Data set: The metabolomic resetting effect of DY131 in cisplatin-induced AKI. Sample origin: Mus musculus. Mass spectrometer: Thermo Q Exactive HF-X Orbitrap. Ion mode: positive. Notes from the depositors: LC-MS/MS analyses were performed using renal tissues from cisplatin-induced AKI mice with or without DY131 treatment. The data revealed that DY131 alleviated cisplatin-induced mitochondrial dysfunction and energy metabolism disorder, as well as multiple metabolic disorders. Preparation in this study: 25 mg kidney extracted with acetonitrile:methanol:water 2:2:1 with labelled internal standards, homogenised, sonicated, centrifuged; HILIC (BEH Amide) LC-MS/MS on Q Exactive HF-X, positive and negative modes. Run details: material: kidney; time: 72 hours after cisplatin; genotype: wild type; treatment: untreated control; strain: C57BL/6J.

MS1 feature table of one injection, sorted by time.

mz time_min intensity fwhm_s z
177.1 9.10 2.1e4 10 -
345.1 9.10 1.7e4 15 -
278.1 9.10 1.6e4 45 -
297.9 9.10 1.2e4 44 -
255.2 9.10 1.2e4 41 -
161.1 9.11 2.9e5 8 -
427.7 9.11 7.3e4 5 -
80.0 9.11 4.7e4 34 -
325.2 9.11 2.7e4 8 -
428.2 9.11 2.6e4 5 -
284.2 9.11 2.4e4 39 -
135.1 9.11 1.5e4 42 -
276.0 9.11 8.6e3 10 -
310.2 9.13 8.2e4 52 -
193.1 9.13 7.2e4 6 -
236.1 9.13 6.9e4 21 -
385.7 9.13 4.1e4 4 -
149.1 9.13 3.4e4 46 -
195.1 9.13 2.7e4 14 -
123.6 9.13 2.6e4 5 -
254.1 9.13 2.2e4 62 -
279.2 9.13 1.5e4 8 -
267.1 9.13 1.3e4 54 -
72.1 9.13 1.3e4 15 -
117.1 9.15 3.5e4 12 -
292.2 9.15 1.3e4 11 -
484.8 9.16 6.9e4 4 -
228.2 9.16 4.7e4 52 -
309.2 9.16 2.0e4 65 -
214.1 9.16 1.1e4 71 -
251.2 9.16 1.0e4 13 -
179.1 9.18 1.3e5 4 -
186.1 9.18 8.2e4 9 -
209.2 9.18 7.7e4 17 -
289.3 9.18 4.9e4 20 -
214.6 9.18 4.6e4 5 -
242.2 9.18 2.7e4 28 -
177.1 9.18 2.6e4 8 -
408.2 9.18 2.4e4 57 -
198.1 9.18 1.9e4 87 -
